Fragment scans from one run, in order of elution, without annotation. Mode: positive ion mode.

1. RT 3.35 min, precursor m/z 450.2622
moz: [89.059, 131.070, 133.084, 133.111, 134.089, 151.045, 167.070, 192.059, 319.131, 344.707, 357.088, 391.012, 393.284, 399.445, 401.004, 405.021, 428.859, 434.887]
intensity: [1.000, 0.329, 0.403, 0.539, 0.424, 0.440, 0.424, 0.375, 0.304, 0.407, 0.342, 0.420, 0.329, 0.337, 0.313, 0.420, 0.313, 0.420]

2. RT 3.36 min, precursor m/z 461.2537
moz: [89.057, 133.090, 177.112, 183.074, 188.107, 222.137, 232.133, 261.133, 269.908, 286.975, 303.124, 314.858, 319.098, 408.915, 423.404, 428.828, 459.264, 461.251]
intensity: [0.379, 0.545, 1.000, 0.417, 0.434, 0.353, 0.434, 0.426, 0.536, 0.408, 0.447, 0.375, 0.434, 0.459, 0.349, 0.443, 0.677, 0.430]

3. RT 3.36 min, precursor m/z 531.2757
moz: [89.061, 133.088, 134.090, 177.110, 189.109, 195.117, 215.155, 221.142, 233.144, 236.148, 239.147, 283.029, 395.986, 415.256, 498.502, 505.405, 507.445, 507.504]
intensity: [0.237, 1.000, 0.089, 0.324, 0.131, 0.094, 0.097, 0.099, 0.085, 0.133, 0.189, 0.092, 0.108, 0.117, 0.119, 0.113, 0.086, 0.173]

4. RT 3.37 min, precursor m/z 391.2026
moz: [89.059, 103.073, 127.073, 133.085, 134.088, 147.098, 167.072, 184.147, 188.099, 210.115, 227.111, 232.135, 233.074, 234.061, 361.157, 366.700, 380.234, 389.202]
intensity: [1.000, 0.622, 0.363, 0.579, 0.340, 0.455, 0.363, 0.375, 0.415, 0.562, 0.331, 0.331, 0.349, 0.320, 0.441, 0.352, 0.369, 0.542]

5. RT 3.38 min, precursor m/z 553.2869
moz: [101.069, 175.098, 185.093, 215.125, 239.150, 289.072, 345.045, 345.191, 377.153, 438.818, 449.238, 458.352, 463.503, 481.268, 512.302, 537.275, 550.288, 551.283]
intensity: [0.446, 0.372, 0.450, 0.438, 0.376, 0.360, 0.419, 0.368, 0.391, 0.341, 0.422, 0.395, 0.407, 0.543, 0.438, 0.349, 1.000, 0.438]

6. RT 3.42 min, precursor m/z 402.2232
moz: [89.059, 89.075, 90.064, 103.074, 104.077, 107.071, 117.089, 133.084, 134.086, 147.104, 177.112, 188.098, 195.115, 210.112, 221.138, 239.146, 239.201, 283.170]
intensity: [0.397, 0.106, 0.071, 1.000, 0.105, 0.089, 0.133, 0.557, 0.093, 0.175, 0.244, 0.078, 0.083, 0.130, 0.092, 0.088, 0.071, 0.181]

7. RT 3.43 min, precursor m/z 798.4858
moz: [89.060, 103.073, 133.085, 133.107, 135.088, 147.101, 175.094, 267.188, 337.174, 355.042, 362.955, 514.745, 528.835, 555.842, 688.786, 775.638, 781.506, 782.476]
intensity: [0.799, 0.961, 1.000, 0.606, 0.632, 0.916, 0.484, 0.619, 0.683, 0.522, 0.619, 0.741, 0.503, 0.625, 0.567, 0.651, 0.973, 0.838]

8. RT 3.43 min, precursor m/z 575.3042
moz: [89.059, 101.057, 133.088, 135.097, 145.090, 177.112, 190.114, 233.138, 283.192, 333.063, 385.237, 448.994, 459.291, 495.263, 503.303, 503.935, 530.542, 547.330]
intensity: [0.446, 0.189, 1.000, 0.187, 0.215, 0.991, 0.208, 0.193, 0.189, 0.389, 0.234, 0.243, 0.255, 0.200, 0.268, 0.189, 0.275, 0.215]

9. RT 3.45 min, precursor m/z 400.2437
moz: [87.051, 103.074, 116.109, 125.037, 133.084, 134.089, 137.056, 147.102, 156.074, 166.089, 177.112, 204.044, 253.157, 271.132, 293.009, 322.027, 335.141, 380.047]
intensity: [0.274, 0.333, 0.241, 0.249, 1.000, 0.259, 0.231, 0.359, 0.251, 0.292, 0.413, 0.261, 0.297, 0.280, 0.233, 0.377, 0.259, 0.285]

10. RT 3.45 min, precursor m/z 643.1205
moz: [151.046, 225.164, 269.084, 313.105, 315.230, 333.068, 334.061, 343.187, 393.271, 413.124, 444.779, 478.743, 497.962, 549.741, 577.163, 606.008, 627.022, 641.255]
intensity: [0.419, 0.635, 0.419, 0.479, 0.431, 1.000, 0.485, 0.473, 0.449, 0.437, 0.856, 0.485, 0.521, 0.599, 0.413, 0.467, 0.443, 0.575]

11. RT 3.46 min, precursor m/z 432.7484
moz: [89.060, 103.075, 104.079, 133.084, 134.090, 147.100, 166.082, 177.113, 195.114, 209.141, 210.110, 217.122, 221.136, 283.165, 331.133, 379.173, 421.753, 424.243]
intensity: [0.491, 1.000, 0.126, 0.645, 0.220, 0.155, 0.107, 0.125, 0.173, 0.118, 0.110, 0.248, 0.136, 0.238, 0.135, 0.144, 0.122, 0.295]

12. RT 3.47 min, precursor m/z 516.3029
moz: [100.990, 113.061, 131.068, 133.088, 138.137, 173.998, 177.111, 199.128, 221.128, 243.158, 268.073, 291.898, 292.148, 385.783, 441.255, 486.823, 498.498, 507.534]
intensity: [0.266, 0.240, 0.371, 1.000, 0.274, 0.248, 0.723, 0.308, 0.256, 0.337, 0.313, 0.279, 0.240, 0.470, 0.232, 0.253, 0.224, 0.271]

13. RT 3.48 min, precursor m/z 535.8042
moz: [87.052, 89.057, 133.086, 134.086, 144.077, 188.106, 219.116, 284.184, 463.128, 489.310, 493.102, 506.825, 515.934, 524.825, 525.326, 526.332, 527.306, 535.811]
intensity: [0.372, 0.768, 0.372, 0.417, 0.376, 0.347, 0.383, 0.333, 0.369, 0.396, 0.344, 0.340, 0.453, 0.453, 0.393, 0.365, 0.628, 1.000]

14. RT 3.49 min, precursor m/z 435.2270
moz: [133.089, 145.100, 151.082, 159.064, 166.087, 210.111, 233.094, 243.047, 276.159, 321.163, 334.312, 362.381, 371.105, 383.875, 425.255, 432.741, 433.226, 433.264]
intensity: [0.642, 0.428, 0.349, 0.402, 0.349, 0.319, 0.415, 0.358, 0.380, 0.341, 0.441, 0.336, 0.332, 0.476, 0.354, 0.445, 0.533, 1.000]

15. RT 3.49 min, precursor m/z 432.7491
moz: [103.079, 133.051, 147.098, 177.110, 190.017, 221.141, 233.065, 254.143, 271.130, 276.156, 312.892, 332.904, 361.176, 386.868, 387.696, 395.215, 424.749, 431.216]
intensity: [1.000, 0.654, 0.712, 0.898, 0.722, 0.654, 0.600, 0.556, 0.464, 0.551, 0.547, 0.527, 0.536, 0.536, 0.449, 0.507, 0.498, 0.459]

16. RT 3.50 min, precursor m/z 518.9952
moz: [133.084, 176.106, 177.116, 187.026, 216.144, 221.138, 238.951, 321.923, 379.914, 413.265, 438.882, 451.501, 481.272, 498.496, 499.014, 499.193, 507.496, 515.940]
intensity: [0.465, 0.299, 0.349, 0.323, 0.334, 0.451, 0.288, 0.375, 0.323, 0.291, 0.311, 0.302, 0.299, 1.000, 0.602, 0.294, 0.832, 0.448]

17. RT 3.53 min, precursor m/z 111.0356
moz: [79.030, 86.999, 88.022, 97.030, 99.041]
intensity: [0.121, 0.348, 0.449, 1.000, 0.085]

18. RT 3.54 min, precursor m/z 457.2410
moz: [89.060, 103.053, 133.084, 143.118, 199.117, 249.167, 265.160, 322.882, 330.854, 379.210, 385.178, 389.213, 410.106, 417.162, 437.952, 441.297, 454.237, 457.248]
intensity: [0.239, 0.183, 0.815, 0.183, 0.248, 0.193, 0.228, 0.211, 0.259, 0.211, 0.209, 0.202, 0.196, 0.202, 0.222, 0.191, 0.230, 1.000]

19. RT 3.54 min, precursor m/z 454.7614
moz: [89.058, 133.066, 133.085, 177.111, 178.114, 226.104, 270.962, 281.054, 333.909, 350.867, 376.923, 401.695, 409.998, 411.039, 434.125, 434.193, 436.086, 442.148]
intensity: [0.390, 0.394, 1.000, 0.557, 0.256, 0.557, 0.378, 0.427, 0.285, 0.301, 0.350, 0.406, 0.301, 0.342, 0.333, 0.354, 0.285, 0.272]

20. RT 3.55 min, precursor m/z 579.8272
moz: [133.085, 177.111, 188.105, 191.090, 221.146, 224.141, 243.146, 263.304, 305.201, 311.035, 335.928, 340.122, 342.806, 347.374, 357.810, 571.833, 577.360, 579.819]
intensity: [0.545, 0.712, 0.385, 0.302, 0.607, 0.312, 0.396, 0.323, 0.389, 0.319, 0.354, 0.302, 0.337, 0.354, 0.490, 0.316, 0.410, 1.000]

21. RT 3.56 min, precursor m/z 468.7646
moz: [89.057, 103.074, 104.076, 131.089, 133.087, 134.090, 140.064, 147.102, 173.110, 177.112, 177.151, 188.105, 221.140, 297.190, 299.196, 305.163, 305.931, 416.124]
intensity: [0.319, 0.904, 0.138, 0.121, 1.000, 0.196, 0.158, 0.341, 0.140, 0.336, 0.152, 0.231, 0.201, 0.300, 0.123, 0.127, 0.139, 0.164]

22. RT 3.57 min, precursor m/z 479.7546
moz: [103.074, 133.078, 167.015, 189.042, 193.034, 235.080, 241.997, 261.147, 276.161, 387.109, 392.838, 420.238, 436.227, 442.262, 451.370, 461.238, 477.259, 478.220]
intensity: [1.000, 0.557, 0.406, 0.368, 0.538, 0.453, 0.519, 0.382, 0.585, 0.528, 0.510, 0.387, 0.401, 0.443, 0.458, 0.462, 0.476, 0.519]

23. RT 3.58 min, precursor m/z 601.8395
moz: [89.056, 133.082, 300.207, 326.809, 327.202, 331.185, 345.184, 412.196, 428.867, 432.980, 543.685, 545.696, 559.127, 580.318, 593.340, 598.970, 599.314, 599.376]
intensity: [0.449, 0.594, 0.327, 0.274, 0.284, 0.366, 0.264, 0.274, 0.291, 0.297, 0.291, 0.337, 0.317, 0.376, 1.000, 0.346, 0.343, 0.304]

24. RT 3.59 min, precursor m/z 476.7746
moz: [89.056, 133.084, 177.113, 184.133, 185.116, 210.112, 223.064, 233.102, 255.113, 294.920, 299.193, 311.151, 331.816, 333.957, 352.852, 428.852, 466.287, 474.302]
intensity: [0.367, 0.811, 0.439, 0.367, 0.364, 0.489, 0.352, 0.572, 0.390, 0.337, 0.367, 0.432, 0.451, 0.409, 0.458, 0.341, 0.367, 1.000]

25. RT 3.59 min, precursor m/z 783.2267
moz: [91.050, 183.076, 193.134, 203.150, 209.130, 235.124, 247.129, 333.214, 358.355, 432.375, 441.168, 520.155, 593.202, 611.495, 658.260, 672.753, 764.566, 772.830]
intensity: [0.745, 0.607, 0.607, 0.697, 0.669, 0.759, 0.718, 0.593, 1.000, 0.641, 0.690, 0.724, 0.759, 0.821, 0.752, 0.586, 0.648, 0.600]

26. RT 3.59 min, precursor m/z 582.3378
moz: [89.058, 131.068, 133.085, 204.085, 327.199, 383.698, 404.691, 420.867, 443.268, 458.837, 480.144, 491.198, 494.815, 521.050, 539.172, 562.730, 580.338, 580.821]
intensity: [0.334, 0.180, 1.000, 0.142, 0.175, 0.144, 0.168, 0.231, 0.180, 0.144, 0.158, 0.175, 0.161, 0.185, 0.173, 0.151, 0.146, 0.147]

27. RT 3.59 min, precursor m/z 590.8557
moz: [89.059, 91.055, 115.034, 133.089, 144.074, 167.073, 239.158, 241.136, 375.102, 410.505, 424.921, 440.390, 470.561, 513.043, 525.696, 574.393, 575.325, 589.188]
intensity: [0.224, 0.240, 0.182, 1.000, 0.235, 0.224, 0.175, 0.247, 0.279, 0.184, 0.200, 0.182, 0.164, 0.210, 0.200, 0.196, 0.207, 0.173]

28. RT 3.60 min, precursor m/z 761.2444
moz: [181.050, 217.082, 235.019, 249.121, 265.118, 275.102, 327.122, 339.124, 343.112, 406.913, 409.091, 593.221, 626.169, 682.372, 693.432, 709.142, 743.244, 757.961]
intensity: [1.000, 0.158, 0.180, 0.140, 0.169, 0.165, 0.163, 0.165, 0.145, 0.153, 0.153, 0.154, 0.160, 0.171, 0.147, 0.181, 0.147, 0.199]

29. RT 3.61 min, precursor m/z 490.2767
moz: [89.060, 103.075, 115.073, 133.086, 147.100, 177.114, 191.124, 199.121, 239.149, 262.152, 277.125, 311.083, 398.859, 405.211, 414.131, 420.841, 488.071, 488.297]
intensity: [0.694, 0.659, 0.231, 1.000, 0.404, 0.455, 0.239, 0.204, 0.378, 0.225, 0.247, 0.229, 0.206, 0.237, 0.225, 0.202, 0.233, 0.229]

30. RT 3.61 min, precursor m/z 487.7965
moz: [89.059, 103.075, 133.086, 147.100, 177.115, 178.142, 195.106, 221.140, 249.797, 288.926, 342.874, 361.852, 407.219, 429.870, 457.283, 459.905, 479.329, 479.396]
intensity: [1.000, 0.748, 0.950, 0.156, 0.822, 0.188, 0.296, 0.511, 0.272, 0.191, 0.149, 0.226, 0.257, 0.160, 0.261, 0.165, 0.162, 0.191]

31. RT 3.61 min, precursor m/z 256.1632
moz: [88.077, 109.866, 165.065, 167.085, 168.087, 202.106, 236.955, 237.217]
intensity: [0.191, 0.033, 0.127, 1.000, 0.176, 0.122, 0.215, 0.158]

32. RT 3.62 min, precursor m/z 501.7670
moz: [103.071, 117.092, 135.043, 159.081, 161.062, 209.017, 216.118, 263.102, 265.047, 295.098, 394.799, 441.152, 441.332, 442.159, 475.188, 493.145, 493.948, 498.786]
intensity: [0.234, 0.117, 0.139, 0.103, 0.108, 0.117, 0.106, 0.118, 0.115, 0.104, 0.116, 1.000, 0.102, 0.455, 0.120, 0.106, 0.119, 0.220]

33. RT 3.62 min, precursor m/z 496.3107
moz: [89.059, 137.058, 176.047, 177.113, 184.167, 199.124, 209.038, 233.066, 250.140, 267.165, 295.897, 324.066, 442.874, 470.149, 476.261, 487.818, 490.289, 493.928]
intensity: [0.903, 0.468, 0.440, 0.583, 0.458, 0.542, 0.477, 0.458, 0.449, 0.458, 0.551, 0.454, 0.421, 0.444, 0.504, 0.486, 1.000, 0.597]

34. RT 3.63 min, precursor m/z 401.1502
moz: [145.099, 207.103, 214.061, 219.098, 237.093, 245.095, 253.083, 267.120, 291.098, 305.127, 309.122, 315.092, 330.114, 339.129, 351.117, 368.120, 371.155, 383.147]
intensity: [0.134, 0.135, 0.143, 0.190, 0.123, 0.122, 0.172, 0.143, 0.290, 0.142, 0.123, 0.223, 0.342, 0.147, 0.243, 0.147, 0.126, 1.000]

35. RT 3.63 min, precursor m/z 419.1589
moz: [133.087, 167.072, 177.111, 205.082, 217.090, 247.088, 310.090, 315.086, 330.108, 331.118, 352.124, 368.119, 369.130, 371.152, 383.150, 384.151, 401.159, 402.165]
intensity: [0.133, 0.273, 0.143, 0.259, 0.183, 0.236, 0.133, 0.259, 1.000, 0.134, 0.140, 0.186, 0.150, 0.244, 0.442, 0.155, 0.703, 0.242]

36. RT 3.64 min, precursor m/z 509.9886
moz: [89.056, 103.073, 133.085, 177.112, 191.127, 208.157, 221.134, 243.146, 350.961, 370.207, 404.059, 433.252, 451.874, 455.934, 498.484, 507.496, 507.599, 508.266]
intensity: [0.378, 0.463, 1.000, 0.443, 0.236, 0.185, 0.482, 0.198, 0.215, 0.165, 0.157, 0.160, 0.176, 0.154, 0.456, 0.533, 0.243, 0.198]

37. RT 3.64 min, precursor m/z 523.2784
moz: [103.072, 133.082, 133.095, 165.114, 240.105, 261.160, 283.173, 412.857, 433.121, 441.152, 459.166, 488.302, 498.538, 507.501, 512.806, 520.277, 520.789, 521.287]
intensity: [0.604, 0.427, 0.267, 0.298, 0.269, 0.301, 0.391, 0.267, 0.298, 0.351, 0.287, 0.280, 0.549, 1.000, 0.451, 0.713, 0.546, 0.346]

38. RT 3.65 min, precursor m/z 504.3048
moz: [89.057, 170.119, 215.126, 215.234, 216.131, 217.130, 233.070, 240.108, 310.797, 383.828, 398.851, 408.866, 428.236, 433.257, 435.338, 441.147, 442.159, 454.913]
intensity: [0.063, 0.067, 1.000, 0.063, 0.191, 0.056, 0.059, 0.055, 0.067, 0.054, 0.052, 0.057, 0.056, 0.074, 0.049, 0.092, 0.133, 0.047]

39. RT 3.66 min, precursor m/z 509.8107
moz: [177.111, 226.115, 269.836, 281.308, 350.971, 369.369, 397.483, 409.128, 427.052, 451.502, 453.945, 464.220, 466.325, 482.108, 487.993, 489.477, 498.497, 507.495]
intensity: [0.214, 0.194, 0.322, 0.260, 0.300, 0.219, 0.216, 0.221, 0.253, 0.238, 0.199, 0.238, 0.246, 0.206, 0.209, 0.201, 0.440, 1.000]

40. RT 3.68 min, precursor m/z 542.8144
moz: [103.074, 130.092, 133.088, 147.098, 150.068, 195.122, 249.111, 265.165, 279.114, 281.142, 322.957, 337.035, 344.832, 371.086, 375.664, 389.212, 502.417, 520.230]
intensity: [1.000, 0.648, 0.951, 0.963, 0.563, 0.660, 0.612, 0.539, 0.588, 0.521, 0.600, 0.600, 0.551, 0.545, 0.933, 0.588, 0.630, 0.697]

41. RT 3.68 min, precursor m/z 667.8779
moz: [117.089, 133.084, 133.098, 137.025, 177.114, 221.136, 283.180, 398.085, 491.547, 497.267, 536.174, 540.281, 549.821, 595.346, 648.396, 649.387, 657.375, 665.408]
intensity: [0.545, 0.784, 0.631, 0.585, 1.000, 0.599, 0.482, 0.595, 0.604, 0.455, 0.455, 0.504, 0.423, 0.482, 0.478, 0.423, 0.414, 0.635]

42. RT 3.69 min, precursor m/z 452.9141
moz: [89.060, 102.067, 133.087, 134.085, 164.118, 166.090, 177.112, 193.102, 221.137, 221.203, 222.145, 265.163, 283.180, 284.189, 369.124, 393.306, 451.265, 452.913]
intensity: [0.324, 0.252, 1.000, 0.091, 0.092, 0.168, 0.646, 0.094, 0.276, 0.126, 0.092, 0.250, 0.181, 0.087, 0.089, 0.087, 0.134, 0.103]

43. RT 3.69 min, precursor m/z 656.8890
moz: [87.047, 133.086, 177.114, 181.051, 188.918, 197.078, 291.075, 490.800, 518.783, 523.092, 550.128, 553.808, 569.851, 582.867, 601.181, 630.091, 634.815, 655.383]
intensity: [0.118, 0.105, 0.113, 0.158, 0.154, 0.134, 0.107, 0.133, 0.109, 0.127, 0.108, 0.177, 0.118, 0.116, 0.113, 0.144, 0.109, 1.000]

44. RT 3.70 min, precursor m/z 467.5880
moz: [80.056, 89.060, 107.066, 133.084, 138.023, 165.104, 177.111, 189.044, 210.118, 222.145, 232.124, 233.066, 254.145, 273.151, 303.128, 327.202, 350.684, 380.894]
intensity: [0.221, 0.685, 0.276, 1.000, 0.221, 0.233, 0.857, 0.311, 0.417, 0.325, 0.419, 0.251, 0.364, 0.274, 0.204, 0.247, 0.264, 0.203]

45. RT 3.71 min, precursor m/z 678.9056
moz: [89.056, 190.116, 193.086, 219.023, 265.100, 272.087, 293.196, 317.708, 321.944, 335.165, 361.738, 386.810, 456.134, 464.999, 525.202, 559.888, 599.264, 639.752]
intensity: [0.521, 0.536, 0.439, 0.449, 0.719, 0.597, 0.464, 0.495, 0.592, 0.525, 0.521, 0.663, 1.000, 0.490, 0.525, 0.464, 0.525, 0.464]

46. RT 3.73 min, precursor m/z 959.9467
moz: [190.132, 198.087, 265.163, 342.112, 374.089, 377.884, 446.398, 473.127, 506.188, 535.654, 651.060, 691.498, 704.702, 711.900, 803.024, 865.019, 952.763, 958.003]
intensity: [0.448, 0.429, 0.409, 0.503, 0.360, 0.409, 0.364, 0.350, 0.409, 0.429, 0.478, 0.566, 0.453, 0.438, 0.399, 0.414, 0.591, 1.000]

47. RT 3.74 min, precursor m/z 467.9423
moz: [89.056, 107.077, 133.082, 155.099, 166.089, 177.111, 199.123, 219.118, 221.146, 233.144, 283.176, 310.194, 350.864, 379.872, 411.843, 415.261, 430.989, 456.825]
intensity: [0.372, 0.169, 1.000, 0.250, 0.188, 0.771, 0.221, 0.217, 0.300, 0.269, 0.176, 0.215, 0.194, 0.178, 0.347, 0.176, 0.240, 0.254]

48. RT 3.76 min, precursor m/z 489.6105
moz: [89.059, 89.075, 133.084, 149.029, 152.061, 155.105, 177.109, 178.118, 190.121, 199.130, 221.135, 254.147, 265.068, 265.164, 283.169, 364.331, 371.220, 469.255]
intensity: [0.336, 0.138, 0.721, 0.135, 0.133, 0.156, 1.000, 0.211, 0.139, 0.203, 0.154, 0.177, 0.140, 0.138, 0.202, 0.136, 0.161, 0.187]

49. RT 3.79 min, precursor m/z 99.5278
moz: [80.019, 81.518, 86.304, 88.022, 90.528, 90.556, 97.527, 99.530]
intensity: [0.287, 0.251, 0.077, 0.309, 0.372, 0.074, 0.251, 1.000]

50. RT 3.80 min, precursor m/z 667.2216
moz: [107.068, 131.082, 163.091, 183.065, 210.085, 226.920, 297.110, 302.107, 380.044, 417.108, 440.144, 462.250, 483.206, 516.159, 518.593, 525.177, 640.763, 655.542]
intensity: [0.302, 0.386, 0.416, 0.305, 0.374, 0.389, 0.290, 0.302, 0.286, 0.290, 1.000, 0.454, 0.462, 0.340, 0.370, 0.332, 0.378, 0.290]

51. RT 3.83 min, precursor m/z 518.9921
moz: [89.057, 113.059, 121.100, 124.080, 133.086, 155.098, 177.110, 221.137, 229.147, 283.175, 309.188, 374.125, 446.377, 451.987, 498.485, 507.500, 508.742, 516.453]
intensity: [0.772, 0.158, 0.179, 0.158, 0.873, 0.190, 0.308, 0.515, 0.266, 0.284, 0.258, 0.161, 0.173, 0.258, 0.434, 1.000, 0.209, 0.197]

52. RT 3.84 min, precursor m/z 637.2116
moz: [201.055, 219.058, 243.100, 286.799, 291.165, 302.822, 306.145, 315.142, 337.706, 403.094, 456.969, 486.017, 493.272, 513.814, 541.726, 560.975, 634.835, 635.515]
intensity: [0.722, 0.805, 0.852, 0.954, 0.852, 0.759, 0.750, 0.796, 0.787, 0.834, 0.778, 0.768, 0.732, 0.907, 0.815, 1.000, 0.778, 0.870]

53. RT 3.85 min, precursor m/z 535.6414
moz: [89.058, 107.071, 133.085, 134.090, 168.110, 177.111, 188.103, 199.122, 221.137, 241.130, 243.149, 263.149, 265.170, 311.207, 337.321, 368.872, 466.115, 526.988]
intensity: [0.487, 0.263, 1.000, 0.242, 0.176, 0.757, 0.361, 0.186, 0.416, 0.200, 0.309, 0.174, 0.193, 0.190, 0.216, 0.185, 0.173, 0.173]

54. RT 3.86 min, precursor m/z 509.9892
moz: [181.115, 209.019, 258.962, 313.883, 358.147, 367.209, 425.136, 443.492, 460.119, 471.561, 498.434, 498.494, 498.995, 500.486, 507.237, 507.495, 507.996, 508.281]
intensity: [0.087, 0.089, 0.129, 0.085, 0.111, 0.080, 0.097, 0.089, 0.115, 0.090, 0.112, 0.273, 0.085, 0.092, 0.091, 1.000, 0.276, 0.158]

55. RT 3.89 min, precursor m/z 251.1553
moz: [82.936, 84.961, 167.045, 196.927, 198.927, 215.097, 216.943, 234.949, 243.088]
intensity: [0.170, 0.196, 0.149, 0.048, 0.209, 0.247, 0.218, 1.000, 0.122]

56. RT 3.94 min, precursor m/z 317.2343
moz: [111.087, 149.058, 163.073, 198.185, 199.178, 217.143, 241.943, 250.976, 261.096, 263.067, 271.930, 287.797, 289.116, 297.119, 299.199, 301.083, 315.178]
intensity: [0.513, 0.699, 0.663, 1.000, 0.471, 0.109, 0.643, 0.466, 0.347, 0.580, 0.430, 0.093, 0.316, 0.373, 0.503, 0.249, 0.881]

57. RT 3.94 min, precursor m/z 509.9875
moz: [89.058, 134.988, 150.066, 240.098, 267.997, 292.084, 329.162, 428.234, 430.129, 433.975, 440.141, 475.818, 497.946, 498.492, 499.149, 507.301, 507.497, 508.321]
intensity: [0.517, 0.327, 0.407, 0.333, 0.383, 0.353, 0.320, 0.397, 0.463, 0.360, 0.330, 0.393, 0.340, 0.517, 0.403, 0.370, 1.000, 0.380]

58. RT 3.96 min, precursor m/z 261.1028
moz: [187.075, 208.993, 219.052, 237.067, 244.104]
intensity: [0.470, 1.000, 0.490, 0.735, 0.726]

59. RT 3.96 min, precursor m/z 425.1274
moz: [109.102, 156.075, 179.063, 197.114, 224.896, 230.153, 255.102, 298.948, 301.881, 337.068, 355.149, 358.427, 386.115, 390.053, 393.403, 395.137, 405.327, 423.239]
intensity: [0.569, 0.530, 0.740, 0.497, 0.602, 0.541, 0.558, 0.470, 0.514, 0.564, 0.585, 0.536, 0.757, 0.503, 0.602, 0.923, 0.486, 1.000]

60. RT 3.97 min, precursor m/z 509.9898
moz: [89.057, 129.058, 166.065, 285.144, 315.163, 365.971, 366.232, 368.421, 390.066, 403.132, 409.654, 415.186, 439.117, 472.827, 482.282, 498.491, 507.497, 507.994]
intensity: [0.200, 0.216, 0.185, 0.179, 0.220, 0.181, 0.214, 0.194, 0.224, 0.183, 0.204, 0.177, 0.187, 0.196, 0.177, 1.000, 0.505, 0.582]

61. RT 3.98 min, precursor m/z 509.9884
moz: [95.009, 132.055, 133.084, 143.109, 174.073, 177.114, 221.056, 258.139, 289.059, 402.116, 417.340, 431.112, 474.142, 498.154, 498.490, 499.486, 507.493, 508.032]
intensity: [0.332, 0.286, 1.000, 0.272, 0.309, 0.249, 0.320, 0.258, 0.278, 0.244, 0.278, 0.255, 0.300, 0.275, 0.566, 0.326, 0.428, 0.297]

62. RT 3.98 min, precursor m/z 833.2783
moz: [161.195, 207.065, 209.074, 259.103, 318.081, 340.098, 357.047, 423.076, 470.200, 512.770, 593.177, 593.222, 628.184, 673.305, 737.081, 823.306, 830.789, 831.283]
intensity: [0.267, 0.354, 0.205, 0.304, 0.250, 0.215, 0.201, 0.250, 0.229, 0.337, 0.250, 0.205, 0.198, 0.196, 0.196, 0.264, 0.245, 1.000]

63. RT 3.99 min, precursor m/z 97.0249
moz: [78.994, 88.025]
intensity: [0.863, 1.000]

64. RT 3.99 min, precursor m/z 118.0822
moz: [101.003, 118.084]
intensity: [0.298, 1.000]

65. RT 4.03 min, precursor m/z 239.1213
moz: [105.032, 117.089, 163.074, 164.083, 192.073, 200.100, 211.934, 221.031, 239.124]
intensity: [0.545, 0.128, 1.000, 0.086, 0.089, 0.127, 0.096, 0.027, 0.082]

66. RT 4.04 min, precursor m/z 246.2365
moz: [102.094, 156.947, 165.797, 228.016]
intensity: [1.000, 0.793, 0.162, 0.568]

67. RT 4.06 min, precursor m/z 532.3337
moz: [181.050, 205.086, 232.916, 243.161, 296.048, 314.145, 327.191, 328.859, 365.229, 456.778, 472.859, 493.863, 507.458, 507.497, 508.002, 524.874, 528.498, 529.318]
intensity: [0.627, 0.889, 0.444, 0.772, 0.444, 0.503, 0.451, 0.438, 0.810, 0.582, 0.595, 0.497, 0.510, 0.784, 0.536, 1.000, 0.516, 0.464]

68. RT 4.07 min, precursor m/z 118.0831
moz: [118.033, 118.085]
intensity: [0.109, 1.000]

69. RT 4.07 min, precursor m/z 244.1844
moz: [163.149, 180.172, 189.036, 209.039, 211.046, 226.179, 227.184, 228.179]
intensity: [0.079, 0.096, 0.026, 0.125, 0.111, 1.000, 0.151, 0.115]

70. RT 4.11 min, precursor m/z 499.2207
moz: [89.060, 133.086, 153.055, 167.110, 177.116, 217.038, 261.110, 262.112, 337.873, 338.941, 361.930, 372.813, 399.171, 437.339, 445.201, 447.208, 469.250, 471.177]
intensity: [0.082, 0.047, 0.046, 0.048, 0.042, 0.040, 1.000, 0.067, 0.052, 0.038, 0.047, 0.050, 0.042, 0.055, 0.040, 0.041, 0.053, 0.038]

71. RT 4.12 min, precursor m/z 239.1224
moz: [97.065, 105.032, 117.086, 146.897, 163.075, 167.015, 217.025, 221.083, 227.131]
intensity: [0.116, 0.367, 0.190, 0.040, 1.000, 0.096, 0.197, 0.195, 0.188]

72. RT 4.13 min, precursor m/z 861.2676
moz: [107.050, 194.091, 195.061, 247.203, 269.049, 390.372, 399.865, 441.150, 557.186, 565.963, 631.409, 654.731, 655.164, 670.478, 723.869, 807.376, 813.226, 858.766]
intensity: [0.587, 0.560, 0.613, 0.647, 0.620, 0.713, 0.974, 1.000, 0.627, 0.713, 0.540, 0.840, 0.593, 0.560, 0.527, 0.607, 0.673, 0.540]

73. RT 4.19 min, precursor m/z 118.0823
moz: [101.028, 118.085]
intensity: [0.106, 1.000]

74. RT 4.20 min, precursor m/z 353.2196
moz: [99.987, 193.123, 223.057, 264.138, 264.899, 289.137, 302.932, 308.905, 313.377, 324.206, 331.232, 351.220]
intensity: [0.713, 0.915, 1.000, 0.841, 0.181, 0.628, 0.979, 0.745, 0.596, 0.383, 0.606, 0.532]

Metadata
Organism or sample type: Homo sapiens
Mass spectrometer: maXis
Preparation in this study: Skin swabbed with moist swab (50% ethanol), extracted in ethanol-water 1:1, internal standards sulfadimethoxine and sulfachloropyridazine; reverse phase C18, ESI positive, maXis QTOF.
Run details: method: C18 reverse phase, ESI positive, maXis; material: facial skin swab; extract: ethanol-water 1:1; clinical group: healthy
Study: Shiseido skin samples
